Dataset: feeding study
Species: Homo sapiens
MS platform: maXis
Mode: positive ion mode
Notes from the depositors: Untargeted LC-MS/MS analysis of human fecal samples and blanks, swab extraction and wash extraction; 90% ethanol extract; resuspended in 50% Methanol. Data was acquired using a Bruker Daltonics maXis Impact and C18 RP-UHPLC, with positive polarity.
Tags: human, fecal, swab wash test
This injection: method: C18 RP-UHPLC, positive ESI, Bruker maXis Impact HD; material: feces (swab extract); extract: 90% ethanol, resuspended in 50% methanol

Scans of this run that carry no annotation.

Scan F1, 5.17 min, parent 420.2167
130.062 = 161
166.081 = 325
167.084 = 31
180.097 = 81
235.116 = 22
277.126 = 27
280.114 = 34
295.136 = 1000
296.140 = 214

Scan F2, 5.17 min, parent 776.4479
80.052 = 139
87.042 = 171
89.057 = 588
102.065 = 344
124.077 = 450
133.082 = 1000
146.090 = 260
177.107 = 479
180.097 = 160
303.163 = 146

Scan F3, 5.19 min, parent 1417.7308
339.262 = 49
357.272 = 1000
358.276 = 251
375.283 = 229
376.286 = 61
749.557 = 40
767.567 = 73
768.572 = 38
847.522 = 45
865.533 = 59

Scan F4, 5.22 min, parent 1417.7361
339.264 = 50
357.273 = 1000
358.277 = 248
375.284 = 237
376.287 = 66
749.558 = 38
767.570 = 71
768.573 = 39
847.524 = 47
865.535 = 52

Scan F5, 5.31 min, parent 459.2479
89.059 = 30
95.085 = 26
135.114 = 30
162.111 = 1000
163.113 = 101
165.090 = 30
166.085 = 47
298.144 = 74
316.152 = 36
400.176 = 115

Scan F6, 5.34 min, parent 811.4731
85.027 = 80
97.027 = 66
115.037 = 43
127.037 = 184
133.084 = 47
145.048 = 36
157.048 = 240
175.058 = 1000
176.061 = 85
337.108 = 52

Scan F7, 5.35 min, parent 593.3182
124.073 = 81
133.082 = 45
180.097 = 1000
181.101 = 117
303.162 = 538
304.166 = 111
343.157 = 166
344.163 = 106
468.237 = 99
591.328 = 46

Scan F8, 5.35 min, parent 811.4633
85.026 = 87
89.057 = 54
97.026 = 80
115.036 = 56
127.035 = 188
133.082 = 93
157.045 = 243
175.055 = 1000
176.059 = 86
337.104 = 52

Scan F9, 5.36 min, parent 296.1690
85.026 = 1000
91.052 = 437
93.067 = 236
105.067 = 438
117.067 = 351
119.082 = 254
131.081 = 503
144.098 = 454
145.097 = 283
162.108 = 406

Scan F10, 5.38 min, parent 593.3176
124.072 = 67
180.097 = 1000
181.100 = 123
303.162 = 618
304.166 = 123
343.157 = 149
344.163 = 107
345.167 = 20
468.237 = 119
469.240 = 36

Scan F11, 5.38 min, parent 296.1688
85.026 = 215
110.057 = 225
125.079 = 310
126.088 = 233
131.070 = 802
154.071 = 469
164.066 = 191
166.081 = 1000
180.097 = 622
271.137 = 206

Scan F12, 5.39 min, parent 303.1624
96.078 = 44
120.077 = 107
121.085 = 105
124.072 = 236
125.075 = 34
134.092 = 38
138.088 = 142
162.086 = 45
180.097 = 1000
181.100 = 135

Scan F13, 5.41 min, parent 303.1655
96.080 = 31
120.079 = 79
121.087 = 67
124.074 = 212
134.095 = 40
135.101 = 22
138.089 = 114
162.090 = 31
180.099 = 1000
181.101 = 81

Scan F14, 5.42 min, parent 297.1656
110.058 = 216
124.073 = 140
125.081 = 225
126.089 = 201
131.071 = 907
154.073 = 419
164.068 = 180
166.083 = 1000
180.099 = 588
271.141 = 151

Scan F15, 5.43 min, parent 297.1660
110.058 = 209
125.082 = 373
126.089 = 235
131.071 = 933
132.079 = 138
154.074 = 504
164.068 = 170
166.084 = 1000
180.100 = 677
271.141 = 201

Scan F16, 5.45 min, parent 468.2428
97.063 = 182
123.040 = 142
123.080 = 214
159.114 = 144
164.069 = 330
180.099 = 222
343.161 = 1000
343.197 = 167
344.166 = 732
345.171 = 152

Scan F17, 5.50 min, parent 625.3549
89.059 = 210
102.067 = 135
124.079 = 90
133.085 = 355
177.111 = 209
301.154 = 90
540.003 = 142
622.026 = 972
623.030 = 247
625.352 = 1000

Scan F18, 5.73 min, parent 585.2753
89.060 = 91
133.086 = 110
238.112 = 122
239.119 = 64
253.135 = 1000
254.141 = 289
345.148 = 586
346.151 = 128
582.336 = 105
585.274 = 78

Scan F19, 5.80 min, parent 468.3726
95.084 = 51
97.065 = 45
107.086 = 44
123.081 = 263
154.124 = 141
276.198 = 216
277.203 = 45
312.219 = 1000
313.223 = 239
468.374 = 228

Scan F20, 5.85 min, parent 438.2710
95.087 = 227
109.103 = 211
121.103 = 175
123.082 = 257
149.136 = 203
163.152 = 186
165.095 = 171
175.151 = 193
297.249 = 294
299.264 = 1000

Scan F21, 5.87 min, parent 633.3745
85.030 = 137
89.062 = 127
130.090 = 138
131.090 = 80
133.090 = 155
144.105 = 88
177.117 = 80
274.119 = 61
411.266 = 69
633.375 = 1000

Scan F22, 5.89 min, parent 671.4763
89.062 = 361
102.070 = 165
103.077 = 245
124.085 = 220
131.073 = 1000
133.090 = 657
144.081 = 214
146.098 = 192
166.094 = 222
177.118 = 379

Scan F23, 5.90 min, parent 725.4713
89.061 = 336
124.082 = 184
133.089 = 399
166.091 = 222
177.115 = 267
277.221 = 233
279.238 = 1000
280.241 = 159
295.231 = 518
723.502 = 156

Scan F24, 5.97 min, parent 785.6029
337.257 = 102
338.262 = 59
339.273 = 88
355.268 = 396
356.272 = 158
357.284 = 1000
358.288 = 282
359.291 = 45
373.279 = 184
374.282 = 105

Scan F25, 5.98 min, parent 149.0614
77.039 = 317
78.043 = 25
95.050 = 144
105.035 = 1000
106.038 = 82
149.062 = 146

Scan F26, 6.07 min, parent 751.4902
89.061 = 34
98.986 = 39
133.087 = 64
144.080 = 38
173.024 = 98
381.362 = 28
399.370 = 56
679.471 = 79
680.468 = 29
751.494 = 1000

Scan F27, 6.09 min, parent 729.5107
89.061 = 79
103.077 = 126
117.094 = 117
123.044 = 90
131.072 = 1000
133.088 = 117
177.113 = 76
295.229 = 79
299.262 = 88
301.160 = 221

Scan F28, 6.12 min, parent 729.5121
89.061 = 171
103.077 = 216
117.093 = 125
123.043 = 136
123.082 = 123
131.072 = 1000
133.088 = 214
177.115 = 123
295.232 = 126
301.161 = 211

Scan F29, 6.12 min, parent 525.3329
123.083 = 110
133.088 = 54
149.098 = 74
165.094 = 1000
166.096 = 97
209.083 = 55
237.114 = 53
245.052 = 664
246.055 = 55
339.254 = 84

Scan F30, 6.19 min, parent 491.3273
95.087 = 484
109.103 = 659
121.103 = 450
133.103 = 595
135.119 = 480
147.119 = 566
161.135 = 736
175.150 = 936
189.167 = 1000
203.183 = 989

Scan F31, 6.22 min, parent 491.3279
95.087 = 412
109.103 = 587
119.087 = 458
121.103 = 380
133.103 = 633
147.119 = 607
161.135 = 725
175.151 = 733
189.167 = 1000
203.183 = 875

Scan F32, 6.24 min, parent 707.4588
133.088 = 125
144.079 = 51
155.107 = 47
169.126 = 85
277.220 = 382
278.223 = 63
279.236 = 112
295.232 = 1000
296.235 = 149
313.242 = 62

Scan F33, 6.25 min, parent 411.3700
95.087 = 349
109.103 = 1000
121.103 = 729
123.082 = 451
135.119 = 497
161.135 = 411
191.184 = 555
201.167 = 444
203.182 = 343
215.182 = 354

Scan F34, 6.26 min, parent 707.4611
123.043 = 64
133.087 = 113
169.127 = 109
177.117 = 68
209.083 = 69
277.221 = 299
278.228 = 101
279.238 = 144
295.233 = 1000
296.236 = 180

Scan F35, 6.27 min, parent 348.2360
97.065 = 47
121.067 = 40
123.082 = 133
136.091 = 93
137.099 = 144
164.085 = 128
165.094 = 1000
166.099 = 95
203.112 = 55
205.126 = 44

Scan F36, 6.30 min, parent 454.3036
95.088 = 62
123.046 = 40
123.083 = 45
155.015 = 76
165.094 = 54
209.083 = 36
239.243 = 34
282.286 = 175
313.282 = 1000
314.284 = 212

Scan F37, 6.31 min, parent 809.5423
131.073 = 22
133.089 = 23
181.085 = 16
209.084 = 19
237.115 = 21
313.277 = 15
454.304 = 17
737.523 = 57
738.528 = 15
809.542 = 1000

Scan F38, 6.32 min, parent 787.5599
103.078 = 128
117.094 = 71
123.042 = 79
131.073 = 1000
132.077 = 103
133.089 = 106
166.091 = 66
189.114 = 59
255.128 = 79
313.285 = 61

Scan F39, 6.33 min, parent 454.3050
95.088 = 70
98.987 = 72
109.105 = 85
121.104 = 61
135.119 = 68
155.015 = 154
161.136 = 52
282.286 = 228
313.281 = 1000
314.286 = 234

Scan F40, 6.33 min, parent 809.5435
123.044 = 17
123.084 = 15
131.074 = 12
133.089 = 21
137.060 = 14
177.115 = 19
197.083 = 12
737.523 = 51
738.523 = 17
809.544 = 1000

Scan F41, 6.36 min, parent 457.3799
95.088 = 910
107.088 = 497
109.104 = 534
121.103 = 540
135.120 = 1000
149.136 = 613
159.120 = 522
161.137 = 668
173.136 = 590
175.152 = 513

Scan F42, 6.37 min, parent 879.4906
180.106 = 356
287.145 = 341
299.146 = 1000
301.162 = 438
303.179 = 752
464.229 = 866
465.238 = 345
589.321 = 860
590.320 = 465
754.398 = 380

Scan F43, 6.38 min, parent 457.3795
95.088 = 653
107.087 = 413
109.104 = 437
111.083 = 410
133.104 = 418
135.120 = 422
147.121 = 381
161.137 = 516
165.096 = 1000
313.281 = 403

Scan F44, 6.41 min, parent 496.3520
86.099 = 51
104.109 = 241
123.045 = 94
125.003 = 92
165.095 = 180
184.078 = 1000
185.081 = 88
237.116 = 47
494.284 = 96
496.350 = 136

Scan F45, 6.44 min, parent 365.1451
107.087 = 149
109.104 = 163
123.083 = 401
139.008 = 112
159.119 = 142
193.091 = 128
237.115 = 182
307.158 = 150
363.248 = 155
365.142 = 1000

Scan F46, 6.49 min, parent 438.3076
119.087 = 86
123.043 = 110
123.082 = 189
139.077 = 85
159.119 = 92
179.107 = 87
197.082 = 84
266.291 = 1000
267.293 = 209
284.299 = 200

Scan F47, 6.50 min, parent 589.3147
133.089 = 54
180.105 = 458
181.108 = 63
238.079 = 112
299.146 = 1000
300.151 = 177
301.160 = 144
303.177 = 189
464.230 = 183
465.232 = 75

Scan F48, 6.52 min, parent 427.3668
119.088 = 532
133.104 = 636
147.120 = 632
159.121 = 713
161.135 = 702
175.152 = 909
177.167 = 607
189.168 = 1000
201.168 = 658
205.163 = 729

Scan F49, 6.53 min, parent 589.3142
180.106 = 590
299.146 = 777
300.149 = 121
301.161 = 1000
302.165 = 152
303.176 = 324
343.174 = 68
464.230 = 178
466.243 = 217
467.250 = 75

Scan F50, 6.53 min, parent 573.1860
89.061 = 109
123.045 = 131
123.082 = 120
181.088 = 134
209.085 = 105
237.115 = 138
255.125 = 131
267.126 = 129
329.164 = 159
573.185 = 1000

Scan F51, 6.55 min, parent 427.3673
109.104 = 555
119.088 = 637
133.105 = 792
147.120 = 670
159.121 = 687
161.136 = 787
175.152 = 888
189.168 = 1000
201.169 = 896
205.163 = 728

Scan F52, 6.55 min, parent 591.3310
124.078 = 22
180.106 = 363
181.109 = 45
299.146 = 87
301.162 = 1000
302.165 = 198
303.177 = 200
304.180 = 43
466.245 = 171
467.249 = 49

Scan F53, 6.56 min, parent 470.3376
85.030 = 977
147.120 = 551
161.136 = 568
175.152 = 712
177.168 = 603
189.168 = 1000
201.168 = 601
205.163 = 986
215.185 = 553
470.338 = 797

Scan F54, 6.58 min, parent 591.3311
124.078 = 27
180.106 = 378
181.109 = 47
299.146 = 56
301.162 = 1000
302.165 = 197
303.177 = 166
304.180 = 33
466.245 = 158
467.248 = 49

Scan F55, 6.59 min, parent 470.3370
85.031 = 1000
95.088 = 276
105.072 = 329
109.103 = 342
123.083 = 288
133.103 = 293
145.105 = 300
159.120 = 263
205.163 = 291
470.338 = 903

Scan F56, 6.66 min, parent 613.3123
123.043 = 99
146.060 = 93
202.088 = 745
311.145 = 116
313.159 = 1000
314.160 = 229
325.158 = 598
365.144 = 802
366.146 = 292
613.310 = 189

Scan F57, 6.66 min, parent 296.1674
123.082 = 950
126.094 = 968
166.089 = 997
167.098 = 780
174.104 = 1000
195.109 = 913
204.115 = 606
229.140 = 605
252.130 = 839
288.154 = 609

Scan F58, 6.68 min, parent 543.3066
180.105 = 457
181.109 = 60
225.108 = 131
239.124 = 108
253.138 = 1000
254.141 = 185
303.176 = 90
403.193 = 66
418.221 = 259
419.224 = 84

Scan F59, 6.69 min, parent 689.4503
133.090 = 170
135.119 = 158
237.113 = 141
259.212 = 139
277.221 = 1000
278.228 = 164
279.236 = 965
280.240 = 205
365.142 = 452
687.450 = 158

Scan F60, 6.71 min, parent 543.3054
180.105 = 465
225.107 = 122
238.115 = 62
239.122 = 149
251.122 = 68
253.138 = 1000
254.142 = 165
303.176 = 96
418.220 = 267
419.223 = 100

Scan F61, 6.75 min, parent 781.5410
89.061 = 15
123.042 = 15
133.089 = 20
137.060 = 11
209.084 = 11
223.097 = 14
365.137 = 13
779.456 = 18
779.518 = 13
781.540 = 1000

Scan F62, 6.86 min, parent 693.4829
89.061 = 27
95.087 = 28
133.088 = 38
139.112 = 23
261.225 = 46
279.235 = 543
280.239 = 98
291.236 = 21
297.245 = 46
693.484 = 1000

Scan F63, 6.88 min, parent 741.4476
89.061 = 10
133.087 = 14
209.080 = 7
683.440 = 17
684.451 = 8
737.508 = 23
738.512 = 123
738.981 = 10
739.519 = 32
741.447 = 1000

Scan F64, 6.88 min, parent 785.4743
89.060 = 6
123.042 = 5
133.087 = 8
727.467 = 7
781.537 = 23
782.536 = 69
783.008 = 9
783.537 = 18
785.474 = 1000

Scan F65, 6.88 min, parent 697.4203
123.042 = 6
133.088 = 11
639.415 = 21
640.419 = 7
693.484 = 17
694.485 = 111
695.489 = 33
697.421 = 1000

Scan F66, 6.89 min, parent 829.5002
103.040 = 6
123.042 = 7
133.087 = 9
197.080 = 6
771.495 = 8
772.500 = 6
825.561 = 19
826.563 = 31
827.571 = 11
829.501 = 1000

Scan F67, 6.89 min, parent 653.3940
89.060 = 7
133.088 = 5
177.114 = 7
595.389 = 26
596.392 = 9
649.458 = 12
650.460 = 125
651.461 = 32
653.395 = 1000

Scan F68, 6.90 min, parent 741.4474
683.441 = 13
684.448 = 5
737.513 = 5
738.510 = 27
739.513 = 8
741.447 = 1000

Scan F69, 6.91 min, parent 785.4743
727.472 = 8
781.535 = 10
782.536 = 26
783.003 = 5
783.537 = 12
785.474 = 1000

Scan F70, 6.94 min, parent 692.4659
103.040 = 226
133.087 = 131
147.066 = 102
247.208 = 177
261.222 = 116
279.235 = 1000
280.239 = 149
291.236 = 252
639.413 = 114
692.463 = 154

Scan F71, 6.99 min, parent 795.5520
123.042 = 8
133.086 = 6
793.536 = 6
795.552 = 1000

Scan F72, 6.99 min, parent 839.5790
89.063 = 5
133.086 = 11
181.086 = 6
839.579 = 1000

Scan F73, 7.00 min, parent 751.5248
89.061 = 6
133.086 = 7
177.114 = 6
749.506 = 5
751.526 = 1000

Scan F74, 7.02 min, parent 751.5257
133.087 = 7
751.525 = 1000

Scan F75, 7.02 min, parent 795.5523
133.086 = 7
795.552 = 1000

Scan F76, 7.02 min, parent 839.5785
89.059 = 6
133.087 = 10
839.578 = 1000

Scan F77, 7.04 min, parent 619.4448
477.994 = 7
540.011 = 21
558.021 = 7
619.445 = 1000

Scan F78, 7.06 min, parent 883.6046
89.061 = 15
123.043 = 7
123.081 = 9
133.087 = 8
177.115 = 12
195.099 = 7
197.079 = 6
751.524 = 7
880.654 = 7
883.605 = 1000

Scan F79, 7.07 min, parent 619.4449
540.013 = 16
619.445 = 1000

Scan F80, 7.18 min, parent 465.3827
85.102 = 29
89.060 = 111
133.087 = 94
137.097 = 22
165.092 = 1000
166.095 = 123
177.112 = 31
205.124 = 35

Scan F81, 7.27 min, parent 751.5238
357.281 = 554
358.286 = 193
445.237 = 334
446.239 = 122
590.425 = 475
591.427 = 167
592.438 = 81
608.434 = 113
609.439 = 68
751.523 = 1000

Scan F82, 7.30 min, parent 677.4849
123.043 = 25
123.081 = 16
133.087 = 21
181.086 = 18
197.082 = 19
209.079 = 23
255.121 = 23
355.288 = 23
642.914 = 17
677.486 = 1000

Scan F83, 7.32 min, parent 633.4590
123.042 = 14
131.071 = 17
133.087 = 22
137.060 = 17
177.113 = 14
197.080 = 18
329.159 = 22
598.383 = 18
631.444 = 14
633.459 = 1000

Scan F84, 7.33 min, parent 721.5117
123.043 = 24
123.081 = 18
133.086 = 21
137.060 = 18
144.079 = 19
177.112 = 21
181.085 = 21
193.085 = 18
197.081 = 27
721.513 = 1000

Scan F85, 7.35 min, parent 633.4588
89.059 = 24
123.082 = 16
131.071 = 17
133.087 = 28
177.112 = 15
197.079 = 16
255.122 = 16
329.160 = 25
598.387 = 22
633.459 = 1000

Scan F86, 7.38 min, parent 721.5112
89.060 = 25
123.043 = 27
123.080 = 27
133.087 = 41
144.078 = 41
177.112 = 24
197.079 = 36
209.082 = 22
329.160 = 23
721.511 = 1000

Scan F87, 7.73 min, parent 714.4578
123.044 = 85
131.072 = 80
133.088 = 74
137.059 = 106
181.088 = 93
195.102 = 74
267.124 = 87
295.154 = 74
678.443 = 85
714.455 = 1000

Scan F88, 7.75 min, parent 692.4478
123.044 = 102
123.082 = 85
131.072 = 160
137.061 = 109
177.115 = 99
181.089 = 81
209.084 = 79
329.163 = 96
656.432 = 108
692.442 = 1000

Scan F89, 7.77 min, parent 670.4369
123.044 = 156
123.082 = 102
131.073 = 121
133.088 = 136
137.058 = 97
181.087 = 141
197.082 = 120
209.083 = 108
295.156 = 120
670.429 = 1000

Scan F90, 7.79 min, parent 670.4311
89.061 = 175
123.043 = 266
137.059 = 145
144.077 = 137
181.088 = 201
209.081 = 231
237.113 = 159
295.156 = 155
634.414 = 182
670.429 = 1000

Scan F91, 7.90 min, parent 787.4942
123.042 = 116
123.080 = 91
131.070 = 141
133.088 = 101
181.083 = 139
197.079 = 97
209.080 = 123
223.094 = 106
751.480 = 77
787.492 = 1000

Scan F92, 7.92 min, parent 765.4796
123.042 = 110
123.081 = 66
131.070 = 128
133.085 = 88
137.057 = 81
181.083 = 90
195.101 = 74
209.078 = 70
729.465 = 77
765.478 = 1000

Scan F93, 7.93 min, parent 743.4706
123.040 = 119
131.070 = 113
133.086 = 96
137.057 = 84
181.084 = 76
209.078 = 101
237.113 = 96
255.118 = 89
707.460 = 96
743.465 = 1000

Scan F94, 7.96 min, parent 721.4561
123.043 = 84
123.082 = 65
133.086 = 74
137.058 = 75
197.077 = 62
209.078 = 75
279.231 = 290
341.156 = 61
685.438 = 64
721.451 = 1000

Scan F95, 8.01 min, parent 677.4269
89.059 = 87
123.041 = 131
123.080 = 112
133.085 = 127
137.058 = 92
197.078 = 91
209.077 = 147
267.122 = 91
329.158 = 142
677.426 = 1000

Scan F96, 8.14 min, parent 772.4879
123.042 = 96
131.071 = 78
133.086 = 78
177.115 = 59
209.079 = 77
223.097 = 60
255.120 = 55
397.181 = 62
736.971 = 58
772.485 = 1000

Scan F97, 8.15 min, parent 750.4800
117.089 = 47
123.041 = 70
131.070 = 78
133.087 = 54
157.121 = 48
197.079 = 52
255.122 = 55
329.159 = 46
714.962 = 44
750.473 = 1000

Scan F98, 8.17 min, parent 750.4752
123.041 = 81
131.069 = 60
137.057 = 77
181.085 = 57
197.079 = 71
211.094 = 70
237.109 = 56
255.119 = 57
714.961 = 62
750.471 = 1000

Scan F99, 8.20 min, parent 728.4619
123.041 = 182
123.080 = 94
137.057 = 108
177.089 = 94
197.079 = 97
209.077 = 131
237.109 = 110
295.151 = 98
351.178 = 99
728.460 = 1000

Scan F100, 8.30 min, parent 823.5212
123.041 = 60
131.070 = 132
133.084 = 53
197.077 = 82
237.109 = 69
819.962 = 72
820.210 = 123
820.461 = 100
820.966 = 71
823.518 = 1000

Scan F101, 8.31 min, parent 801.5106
123.041 = 78
131.071 = 78
209.076 = 62
237.110 = 93
255.120 = 57
798.199 = 117
798.449 = 104
798.699 = 64
799.585 = 100
801.503 = 1000

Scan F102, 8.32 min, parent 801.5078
131.069 = 106
137.057 = 66
195.097 = 57
237.108 = 52
255.119 = 59
765.499 = 59
798.195 = 68
798.449 = 107
798.697 = 59
801.504 = 1000

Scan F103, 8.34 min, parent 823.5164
123.041 = 108
123.080 = 94
195.098 = 94
209.077 = 112
237.111 = 99
819.962 = 93
820.207 = 169
820.461 = 233
820.714 = 137
823.518 = 1000

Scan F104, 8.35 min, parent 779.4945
123.041 = 117
123.079 = 49
131.070 = 75
137.057 = 63
157.123 = 67
209.078 = 60
743.479 = 74
776.185 = 58
776.440 = 57
779.491 = 1000

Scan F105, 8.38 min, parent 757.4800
123.041 = 100
123.078 = 70
131.070 = 65
137.057 = 93
181.083 = 89
209.076 = 96
253.102 = 71
754.175 = 66
754.423 = 79
757.476 = 1000

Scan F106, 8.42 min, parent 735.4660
123.040 = 111
123.080 = 68
131.070 = 76
137.056 = 87
181.081 = 124
197.076 = 82
209.079 = 96
223.093 = 62
237.109 = 76
735.464 = 1000

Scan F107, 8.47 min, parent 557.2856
123.040 = 1000
181.082 = 796
197.077 = 525
211.093 = 422
237.108 = 433
251.124 = 490
255.117 = 654
295.111 = 551
295.147 = 509
311.145 = 498

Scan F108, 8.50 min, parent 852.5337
115.074 = 49
123.041 = 58
123.080 = 55
131.069 = 74
197.075 = 45
209.079 = 63
237.108 = 52
281.138 = 41
459.219 = 42
852.534 = 1000

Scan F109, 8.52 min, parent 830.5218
121.062 = 48
123.039 = 53
123.078 = 50
131.068 = 94
197.077 = 65
209.076 = 53
237.108 = 47
255.118 = 48
267.118 = 50
830.520 = 1000

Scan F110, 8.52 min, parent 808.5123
115.074 = 55
117.089 = 58
123.040 = 59
131.069 = 132
157.121 = 52
209.077 = 79
237.106 = 48
397.180 = 48
443.222 = 47
808.506 = 1000

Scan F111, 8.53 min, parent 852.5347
123.040 = 169
123.078 = 109
133.084 = 98
195.097 = 88
197.075 = 109
209.077 = 112
211.092 = 83
237.107 = 115
459.216 = 123
852.534 = 1000

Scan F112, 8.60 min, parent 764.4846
115.073 = 83
123.039 = 120
139.073 = 85
181.083 = 86
195.098 = 84
197.077 = 123
237.109 = 91
403.189 = 96
762.138 = 83
764.479 = 1000

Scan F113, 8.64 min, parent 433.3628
97.064 = 110
109.100 = 87
113.058 = 83
123.038 = 96
123.079 = 115
151.073 = 1000
152.077 = 159
154.120 = 206
209.075 = 88
431.342 = 222

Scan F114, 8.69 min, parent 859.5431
123.040 = 119
131.069 = 132
137.057 = 64
181.082 = 72
197.075 = 73
209.078 = 71
223.089 = 56
237.109 = 64
858.012 = 233
859.539 = 1000

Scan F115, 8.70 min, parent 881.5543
117.089 = 53
123.041 = 76
131.069 = 92
195.096 = 63
197.075 = 65
209.075 = 80
267.120 = 75
489.230 = 56
879.490 = 52
881.553 = 1000

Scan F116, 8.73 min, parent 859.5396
123.040 = 115
123.078 = 68
131.068 = 72
181.081 = 67
195.096 = 79
237.104 = 75
255.117 = 70
857.567 = 60
858.010 = 182
859.537 = 1000

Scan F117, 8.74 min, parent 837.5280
123.040 = 98
123.079 = 52
157.120 = 71
197.074 = 92
211.093 = 53
235.127 = 58
237.107 = 87
251.121 = 53
835.564 = 55
837.524 = 1000

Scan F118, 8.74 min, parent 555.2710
123.040 = 1000
123.077 = 470
137.055 = 441
181.081 = 696
193.080 = 380
195.097 = 486
197.075 = 402
223.091 = 421
237.107 = 754
295.149 = 439
